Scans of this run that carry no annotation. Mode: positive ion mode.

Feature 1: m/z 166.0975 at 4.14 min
+++ [33-100%] | 166.095, 143.994, 125.984, 124.086, 84.958
++ [8-33%] | 164.059, 162.008, 154.075, 149.938, 149.019, 144.964, 142.977, 142.021, 141.981, 126.950, 126.078, 125.091, 120.982

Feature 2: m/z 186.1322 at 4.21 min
+++ [33-100%] | 186.131, 181.123, 163.114, 162.008, 159.967, 145.955, 145.111, 144.984, 144.000, 125.982, 125.026, 97.995, 87.043
++ [8-33%] | 181.954, 144.955, 143.939, 128.949, 127.093

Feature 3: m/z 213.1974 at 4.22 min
+++ [33-100%] | 196.136, 195.121, 190.044, 185.081, 177.095, 176.027, 170.960, 170.186, 167.014, 162.008, 154.940, 130.083, 125.983, 97.989
++ [8-33%] | 171.991, 149.943, 149.060
+ [0-8%] | 138.026

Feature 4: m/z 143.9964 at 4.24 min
+++ [33-100%] | 125.984, 125.957, 122.015, 121.968, 117.076, 104.012, 103.051, 102.971, 84.959, 83.022, 82.024
++ [8-33%] | 143.994

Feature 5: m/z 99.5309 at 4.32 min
+++ [33-100%] | 98.003, 97.027, 88.022
++ [8-33%] | 79.016

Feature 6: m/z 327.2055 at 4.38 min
+++ [33-100%] | 214.121
++ [8-33%] | 318.157, 286.284, 282.886, 278.058, 268.012, 266.952, 244.092, 232.134, 215.121, 214.163, 186.110, 175.912, 165.146, 136.071, 135.002, 130.090, 101.946

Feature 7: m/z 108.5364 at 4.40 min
+++ [33-100%] | 105.983, 98.030, 97.991, 97.027, 86.999

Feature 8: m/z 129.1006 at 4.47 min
+++ [33-100%] | 129.101, 118.016, 114.969, 111.119, 107.058, 88.953

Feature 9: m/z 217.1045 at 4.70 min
+++ [33-100%] | 217.104, 212.954, 207.014, 194.936, 180.963, 176.970, 174.934, 170.049, 154.083, 84.958
++ [8-33%] | 194.128, 178.155, 175.975
+ [0-8%] | 135.011, 121.865

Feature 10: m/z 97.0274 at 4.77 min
+++ [33-100%] | 97.026, 86.999, 86.007, 82.994

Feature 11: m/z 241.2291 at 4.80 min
+++ [33-100%] | 241.228
++ [8-33%] | 235.108, 204.015, 200.979, 199.994, 199.230, 198.215, 198.003, 178.997, 172.095, 163.131, 162.096, 81.035
+ [0-8%] | 204.041, 201.191, 195.132, 182.829, 107.911

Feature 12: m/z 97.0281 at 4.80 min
+++ [33-100%] | 78.986

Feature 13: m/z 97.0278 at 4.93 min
+++ [33-100%] | 97.078, 96.013

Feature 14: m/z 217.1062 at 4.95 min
+++ [33-100%] | 217.106
++ [8-33%] | 206.091, 206.054, 201.089, 193.998, 192.991, 191.010, 177.018, 171.137, 158.920, 158.109, 140.992, 136.036, 135.009, 133.923, 117.979, 113.971, 87.039

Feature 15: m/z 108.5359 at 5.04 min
+++ [33-100%] | 107.022, 98.016, 96.009, 88.025, 87.004, 74.996

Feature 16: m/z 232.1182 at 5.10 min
+++ [33-100%] | 222.001, 205.015, 199.994, 191.961, 181.985, 172.094, 170.100, 158.992, 143.991, 97.994
++ [8-33%] | 210.042, 189.126, 172.006
+ [0-8%] | 208.856

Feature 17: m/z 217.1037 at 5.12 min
+++ [33-100%] | 217.107
++ [8-33%] | 176.940, 174.960, 174.046, 172.097, 169.968, 158.156, 151.938, 105.053

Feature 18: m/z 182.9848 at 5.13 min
+++ [33-100%] | 181.053, 180.016, 177.982, 159.970, 143.996, 113.966, 105.032, 101.950
++ [8-33%] | 178.999, 163.001, 141.960, 140.980, 124.069, 123.035, 106.036, 100.078, 98.967, 97.968

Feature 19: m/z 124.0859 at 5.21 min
+++ [33-100%] | 124.086
++ [8-33%] | 106.072, 93.022, 91.027, 82.025

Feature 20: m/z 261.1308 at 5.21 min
+++ [33-100%] | 261.133, 203.031, 197.084, 197.007, 143.989, 84.959
++ [8-33%] | 248.844, 244.112, 238.043, 225.895, 224.877, 221.974, 218.989, 198.005, 183.175, 179.992, 160.989, 101.060

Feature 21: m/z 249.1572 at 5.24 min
+++ [33-100%] | 247.153, 216.022, 205.046, 191.122, 181.028, 165.071, 139.097, 137.072, 136.074, 126.052, 123.077, 87.020, 74.929
++ [8-33%] | 242.892
+ [0-8%] | 146.050

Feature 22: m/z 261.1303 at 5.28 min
+++ [33-100%] | 261.131
++ [8-33%] | 259.127, 219.037, 184.105, 135.001
+ [0-8%] | 240.072, 240.007, 175.110

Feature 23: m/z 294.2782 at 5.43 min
+++ [33-100%] | 294.281, 263.022, 254.975, 251.054, 237.240, 209.167, 205.959, 193.126, 184.966, 184.945, 179.182, 96.089, 95.089
++ [8-33%] | 292.261, 277.255, 251.007, 179.135, 176.972

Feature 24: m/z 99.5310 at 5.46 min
+++ [33-100%] | 97.027, 95.045, 95.031, 79.018

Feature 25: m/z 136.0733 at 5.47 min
+++ [33-100%] | 136.074
++ [8-33%] | 124.050, 114.092
+ [0-8%] | 111.023

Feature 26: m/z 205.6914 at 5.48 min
+++ [33-100%] | 188.081, 188.027, 186.954, 177.031, 176.149, 176.120, 175.079, 166.100, 163.154, 148.088, 144.106, 141.977, 140.990, 133.969, 125.986, 117.007
++ [8-33%] | 128.129

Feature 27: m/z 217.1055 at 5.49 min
+++ [33-100%] | 217.105
++ [8-33%] | 212.955, 205.048, 195.035, 194.980, 187.836, 177.975, 175.970, 148.993, 115.999, 113.984, 111.111, 99.945
+ [0-8%] | 172.138, 147.994, 97.989, 87.041

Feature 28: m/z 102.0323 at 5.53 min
+++ [33-100%] | 97.029, 88.022
++ [8-33%] | 100.032, 96.983, 91.027, 90.019, 84.958, 82.022, 79.015
+ [0-8%] | 97.868, 94.971, 91.062, 90.989, 90.976, 88.863, 88.070, 84.009

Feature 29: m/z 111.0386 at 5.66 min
+++ [33-100%] | 109.021, 106.031, 99.011, 97.027, 87.004, 79.018
++ [8-33%] | 97.853, 88.020

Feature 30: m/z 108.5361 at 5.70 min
+++ [33-100%] | 98.012, 96.011, 95.954, 81.932

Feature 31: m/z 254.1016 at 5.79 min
+++ [33-100%] | 254.099, 172.097
++ [8-33%] | 246.945, 236.018, 232.019, 231.982, 218.030, 213.977, 212.021, 203.996, 194.993, 194.952, 194.067, 190.086, 186.026, 181.927, 178.078, 136.935

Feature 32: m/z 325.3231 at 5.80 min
+++ [33-100%] | 325.325, 300.094, 266.920, 258.919, 212.053, 117.044
++ [8-33%] | 320.930, 307.179, 306.176, 288.161, 282.295, 270.132, 265.137, 217.194, 212.097, 137.145, 135.120, 97.103

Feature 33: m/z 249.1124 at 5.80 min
+++ [33-100%] | 249.111, 231.123, 215.151, 214.152, 210.089, 190.994, 169.099, 136.072
++ [8-33%] | 244.978, 231.150, 205.065, 145.977

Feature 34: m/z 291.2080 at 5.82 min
+++ [33-100%] | 220.180, 219.178
++ [8-33%] | 286.795, 284.078, 276.109, 250.964, 245.034, 244.866, 221.191, 221.035, 218.947, 202.075, 193.105, 190.857, 178.936, 159.957, 136.048, 123.009

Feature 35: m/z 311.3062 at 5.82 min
+++ [33-100%] | 311.307, 268.298, 181.102
++ [8-33%] | 294.291, 271.130, 268.026, 266.287, 251.251, 239.150, 235.109, 233.754, 230.145, 211.015, 193.176, 191.910, 191.035, 165.857, 96.089

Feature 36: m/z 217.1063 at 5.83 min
+++ [33-100%] | 217.105, 158.012
++ [8-33%] | 194.943, 177.959, 174.995, 174.139, 163.075, 162.951, 158.157, 134.942, 128.983, 98.001

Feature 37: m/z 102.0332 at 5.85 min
+++ [33-100%] | 97.028, 88.022, 79.015
++ [8-33%] | 87.991, 84.963, 82.022
+ [0-8%] | 99.020

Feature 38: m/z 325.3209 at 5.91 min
+++ [33-100%] | 325.320
++ [8-33%] | 323.190, 314.909, 303.183, 285.289, 284.093, 283.143, 268.174, 241.226, 235.050, 233.191, 195.043, 186.829, 172.105, 167.180, 135.112, 111.121, 87.043

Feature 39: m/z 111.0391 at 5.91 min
+++ [33-100%] | 100.032, 100.008, 97.026, 97.011, 88.023, 79.023

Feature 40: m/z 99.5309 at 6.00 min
+++ [33-100%] | 97.024, 96.011, 88.021, 79.018
++ [8-33%] | 79.060
+ [0-8%] | 74.888

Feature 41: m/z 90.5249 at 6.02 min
+++ [33-100%] | 90.524, 88.021, 83.553, 79.014
++ [8-33%] | 87.999, 79.519

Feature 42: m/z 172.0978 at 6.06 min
+++ [33-100%] | 172.095, 168.025, 149.938, 148.021, 130.060, 111.057
++ [8-33%] | 130.980, 114.097

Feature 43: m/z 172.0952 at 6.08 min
+++ [33-100%] | 170.093, 162.826, 148.970, 136.935, 131.926, 130.049, 114.939, 114.090
++ [8-33%] | 133.098, 132.008

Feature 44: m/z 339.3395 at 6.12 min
+++ [33-100%] | 339.341
++ [8-33%] | 337.286, 337.105, 323.307, 317.099, 299.162, 298.128, 288.084, 277.035, 255.095, 249.257, 212.094, 185.160, 111.120, 101.071
+ [0-8%] | 242.830, 218.042, 212.115

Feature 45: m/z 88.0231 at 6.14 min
+++ [33-100%] | 88.022, 85.987

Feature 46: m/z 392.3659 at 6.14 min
+++ [33-100%] | 392.365
++ [8-33%] | 386.810, 376.328, 375.350, 354.212, 350.882, 350.190, 349.357, 347.201, 336.307, 254.939, 253.129, 230.223, 186.960, 164.921, 161.091, 152.145, 131.101

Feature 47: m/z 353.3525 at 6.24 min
+++ [33-100%] | 353.355, 351.347, 331.307
++ [8-33%] | 336.343, 335.298, 313.194, 312.062, 309.287, 305.946, 303.236, 295.274, 236.104, 218.115, 200.188, 135.085, 111.117, 99.064, 95.016

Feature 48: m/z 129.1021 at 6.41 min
+++ [33-100%] | 129.101
++ [8-33%] | 113.061, 111.926

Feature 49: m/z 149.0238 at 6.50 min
+++ [33-100%] | 149.022
++ [8-33%] | 121.028, 116.970
+ [0-8%] | 130.150, 122.896

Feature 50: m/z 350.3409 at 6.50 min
+++ [33-100%] | 350.345
++ [8-33%] | 316.293, 309.139, 288.919, 266.912, 249.249, 247.244, 245.011, 216.145, 212.093, 208.093, 201.032, 189.044, 175.110, 136.117, 125.137, 110.107, 109.106

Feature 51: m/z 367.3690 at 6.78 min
+++ [33-100%] | 350.355, 350.329, 341.234, 335.270, 327.216, 322.786, 294.273, 293.199, 287.120, 255.104, 224.076, 203.175, 172.095, 169.119, 158.960, 158.920, 124.085, 95.085

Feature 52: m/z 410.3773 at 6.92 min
+++ [33-100%] | 410.375, 408.400, 408.263, 187.011, 95.089, 81.017
++ [8-33%] | 393.359, 366.338, 350.893, 337.327, 333.315, 310.290, 282.083, 273.202, 266.205, 232.985, 180.096, 114.089

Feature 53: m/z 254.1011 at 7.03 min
+++ [33-100%] | 254.102, 239.196, 213.004, 198.101, 172.134, 172.098
++ [8-33%] | 252.168, 239.149, 237.219, 237.125, 233.149, 216.146, 215.071, 214.122, 162.101, 160.032, 159.003, 119.050

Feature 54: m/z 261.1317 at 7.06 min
+++ [33-100%] | 261.134, 216.164, 158.077, 125.033
++ [8-33%] | 244.123, 242.111, 178.073, 175.116, 136.069

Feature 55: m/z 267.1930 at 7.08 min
+++ [33-100%] | 267.195, 261.976, 247.085, 228.110, 224.157, 221.150, 186.114, 172.106, 168.076, 155.056, 129.019
++ [8-33%] | 154.068
+ [0-8%] | 244.178, 207.108, 111.115

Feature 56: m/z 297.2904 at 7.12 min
+++ [33-100%] | 297.290, 295.285, 281.257, 281.083, 270.132, 268.205, 264.263, 257.238, 253.965, 252.892, 198.166, 191.093, 187.101, 167.148, 164.921, 125.158
++ [8-33%] | 275.250, 255.291

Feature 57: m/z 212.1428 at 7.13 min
+++ [33-100%] | 212.146
++ [8-33%] | 194.120, 185.100, 169.084, 164.934, 152.081, 95.084
+ [0-8%] | 203.165, 129.008

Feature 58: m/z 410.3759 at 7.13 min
+++ [33-100%] | 410.378, 393.375, 377.320, 367.193, 365.202, 345.218, 320.314, 300.004, 298.292, 280.893, 274.848, 239.221, 199.180, 184.927, 174.015, 147.079, 139.049
++ [8-33%] | 253.088

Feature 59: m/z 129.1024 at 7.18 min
+++ [33-100%] | 129.100, 128.884
++ [8-33%] | 129.048

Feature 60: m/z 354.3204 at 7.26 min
+++ [33-100%] | 354.317, 338.342, 332.305, 331.303
++ [8-33%] | 349.302, 331.349, 330.921, 313.298, 294.905, 294.288, 268.022, 257.229, 147.082, 131.089, 121.066, 117.074, 99.069, 77.005

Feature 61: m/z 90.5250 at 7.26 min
+++ [33-100%] | 88.025, 79.016

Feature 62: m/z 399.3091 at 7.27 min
+++ [33-100%] | 399.309, 373.333, 338.275, 291.019, 286.146, 284.279, 274.937, 238.228, 179.082, 172.989, 154.100, 121.101
++ [8-33%] | 382.352, 380.318, 379.287, 378.011, 353.347, 254.091

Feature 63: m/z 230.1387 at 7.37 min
+++ [33-100%] | 230.138, 156.973, 124.087
++ [8-33%] | 214.118, 211.120, 184.879, 172.094, 171.068, 153.089
+ [0-8%] | 203.909

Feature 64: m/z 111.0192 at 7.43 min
+++ [33-100%] | 111.018, 109.014, 100.010

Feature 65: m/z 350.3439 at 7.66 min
+++ [33-100%] | 350.343
++ [8-33%] | 333.320, 330.134, 322.349, 321.325, 309.346, 303.306, 260.113, 253.237, 236.208, 226.070, 199.186, 185.127, 182.152, 167.181, 164.990, 161.129, 111.122

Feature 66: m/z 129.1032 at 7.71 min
+++ [33-100%] | 129.101
++ [8-33%] | 96.516, 92.494

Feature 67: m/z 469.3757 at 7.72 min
+++ [33-100%] | 469.378, 466.333, 450.410, 421.354, 385.253, 361.836, 333.134, 302.083, 295.123, 276.207, 249.130, 245.011, 216.924, 200.959, 184.888, 162.905, 111.115, 83.022

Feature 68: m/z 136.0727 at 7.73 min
+++ [33-100%] | 136.071
++ [8-33%] | 120.054, 108.078, 108.047, 90.980

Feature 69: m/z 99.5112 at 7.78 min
+++ [33-100%] | 97.026, 97.009, 88.004

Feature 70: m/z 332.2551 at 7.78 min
+++ [33-100%] | 332.256, 276.154
++ [8-33%] | 316.183, 315.247, 293.138, 290.154, 288.929, 287.697, 286.245, 285.119, 284.117, 227.170, 218.117, 200.123, 165.928, 153.033, 149.057, 133.086

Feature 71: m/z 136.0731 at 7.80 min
+++ [33-100%] | 136.073
++ [8-33%] | 123.133, 96.077
+ [0-8%] | 125.875

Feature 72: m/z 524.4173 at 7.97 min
+++ [33-100%] | 524.419, 522.772, 456.278, 435.369, 392.751, 365.206, 363.995, 357.868, 318.894, 283.175, 219.179, 185.893, 181.053, 177.110, 172.100, 141.162, 133.089, 76.075

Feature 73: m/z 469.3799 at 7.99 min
+++ [33-100%] | 469.380, 467.288, 408.328, 341.121, 296.139, 287.174, 264.149, 200.960, 133.091
++ [8-33%] | 427.318, 409.128, 407.376, 379.364, 362.348, 343.922, 216.921, 104.974, 80.945

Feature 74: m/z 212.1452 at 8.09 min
+++ [33-100%] | 212.147, 159.091
++ [8-33%] | 170.099, 169.095, 130.084
+ [0-8%] | 87.053

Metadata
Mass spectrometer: maXis
Run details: method: C18 reversed-phase, positive mode, maXis; run type: blank
Title: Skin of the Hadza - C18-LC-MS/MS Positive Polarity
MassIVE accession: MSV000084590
